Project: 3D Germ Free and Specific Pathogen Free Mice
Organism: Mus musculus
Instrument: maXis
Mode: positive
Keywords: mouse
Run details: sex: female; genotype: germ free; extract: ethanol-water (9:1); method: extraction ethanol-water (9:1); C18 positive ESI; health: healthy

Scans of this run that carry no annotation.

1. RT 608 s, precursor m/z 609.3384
89.066|26%  95.093|16%  145.132|18%  149.096|16%  157.121|17%  166.098|16%  282.320|22%  337.100|16%  449.392|22%  609.341|100%

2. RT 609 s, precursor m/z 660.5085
133.089|13%  134.105|15%  243.097|13%  270.155|15%  342.232|16%  441.333|16%  551.318|13%  599.444|13%  657.491|13%  660.507|100%

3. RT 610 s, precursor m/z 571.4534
105.074|19%  125.089|18%  133.096|17%  179.056|18%  247.215|17%  269.078|17%  419.258|22%  431.405|16%  485.385|19%  571.454|100%

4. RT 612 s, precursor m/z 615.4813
109.079|11%  113.065|10%  123.118|14%  296.935|11%  311.156|12%  327.135|10%  404.322|10%  473.326|11%  547.410|10%  615.481|100%

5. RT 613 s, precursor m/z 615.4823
103.041|6%  211.110|6%  258.007|6%  269.156|6%  307.154|7%  321.158|6%  352.181|6%  387.247|7%  613.458|7%  615.482|100%

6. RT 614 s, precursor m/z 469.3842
115.116|10%  137.140|8%  209.084|8%  285.296|8%  295.181|7%  344.151|7%  367.196|7%  453.377|8%  467.545|9%  469.385|100%

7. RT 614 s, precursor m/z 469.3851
120.047|6%  184.890|6%  205.085|6%  223.090|6%  272.233|6%  310.185|6%  436.340|6%  466.533|11%  467.537|8%  469.385|100%

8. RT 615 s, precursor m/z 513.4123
109.102|17%  200.235|13%  238.047|14%  254.252|15%  267.115|14%  287.169|13%  432.896|16%  447.438|15%  511.363|12%  513.413|100%

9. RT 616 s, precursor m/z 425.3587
95.091|22%  124.092|12%  137.139|11%  245.234|11%  248.864|11%  279.127|14%  324.323|12%  423.136|15%  423.190|18%  425.359|100%

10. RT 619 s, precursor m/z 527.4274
81.074|11%  157.088|13%  177.090|11%  179.183|13%  195.143|12%  297.123|12%  309.160|12%  525.409|13%  525.443|20%  527.426|100%

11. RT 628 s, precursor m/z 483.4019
93.073|13%  139.071|12%  173.088|13%  239.146|13%  315.296|11%  339.113|11%  341.152|12%  481.254|12%  481.442|13%  483.398|100%

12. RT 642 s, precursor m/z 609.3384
255.287|16%  267.008|13%  282.316|29%  283.315|21%  283.341|14%  441.327|16%  520.581|24%  521.593|18%  522.601|14%  609.340|100%

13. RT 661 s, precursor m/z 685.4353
123.045|10%  127.154|11%  276.124|11%  287.155|10%  335.223|10%  356.987|10%  443.386|10%  455.009|10%  515.468|10%  685.433|100%

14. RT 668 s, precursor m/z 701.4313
108.091|14%  142.942|16%  148.960|14%  184.076|16%  389.302|14%  399.169|17%  657.527|16%  699.536|16%  699.606|17%  701.426|100%

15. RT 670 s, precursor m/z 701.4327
117.098|12%  184.073|19%  247.090|11%  313.077|11%  322.192|12%  345.144|11%  367.307|15%  524.521|11%  601.148|12%  701.429|100%

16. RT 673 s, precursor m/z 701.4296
125.098|17%  144.081|14%  184.075|22%  223.034|16%  223.062|14%  334.161|14%  403.140|15%  438.286|18%  530.108|14%  701.429|100%

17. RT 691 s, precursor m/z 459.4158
149.110|6%  166.021|6%  239.083|38%  251.083|100%  252.087|9%  252.113|6%  350.200|7%  351.206|25%  363.205|7%  457.313|10%

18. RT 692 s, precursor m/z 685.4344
109.089|10%  165.121|14%  206.128|11%  221.147|11%  335.230|10%  363.355|11%  414.304|11%  483.220|11%  683.585|13%  685.432|100%

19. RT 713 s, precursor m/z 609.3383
51.074|20%  133.087|18%  158.973|18%  280.882|18%  282.312|26%  300.171|18%  343.160|18%  371.437|19%  520.567|26%  609.340|100%

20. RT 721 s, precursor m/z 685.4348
83.065|15%  105.074|13%  116.082|13%  181.090|12%  192.119|13%  216.975|14%  236.107|14%  427.224|13%  498.235|12%  685.432|100%

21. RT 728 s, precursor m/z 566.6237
80.958|16%  178.099|15%  184.882|16%  213.116|15%  217.089|15%  282.318|100%  346.356|15%  503.478|18%  510.559|27%  566.627|24%

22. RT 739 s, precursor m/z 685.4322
323.140|19%  344.112|18%  371.239|16%  559.500|20%  615.500|32%  682.422|17%  683.428|22%  683.525|16%  683.692|16%  685.428|100%

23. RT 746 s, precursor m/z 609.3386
279.170|12%  282.134|13%  282.313|32%  296.342|14%  315.196|11%  323.148|11%  331.267|12%  520.684|11%  553.522|12%  609.334|100%

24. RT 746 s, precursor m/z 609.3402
175.007|15%  177.117|18%  282.315|100%  283.117|16%  283.321|16%  329.162|28%  492.558|16%  520.596|22%  538.586|18%  609.334|79%

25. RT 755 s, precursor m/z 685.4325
190.118|16%  216.966|16%  239.106|20%  356.066|24%  429.091|16%  481.049|18%  617.512|15%  683.544|22%  683.629|27%  685.434|100%

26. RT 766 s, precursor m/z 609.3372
197.077|14%  258.006|15%  260.047|12%  282.316|37%  284.912|13%  286.209|13%  370.179|12%  607.257|12%  607.710|13%  609.339|100%

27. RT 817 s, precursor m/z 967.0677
86.102|11%  209.144|11%  268.865|11%  329.904|11%  401.229|11%  732.928|11%  757.908|12%  817.617|15%  922.005|100%  923.004|17%
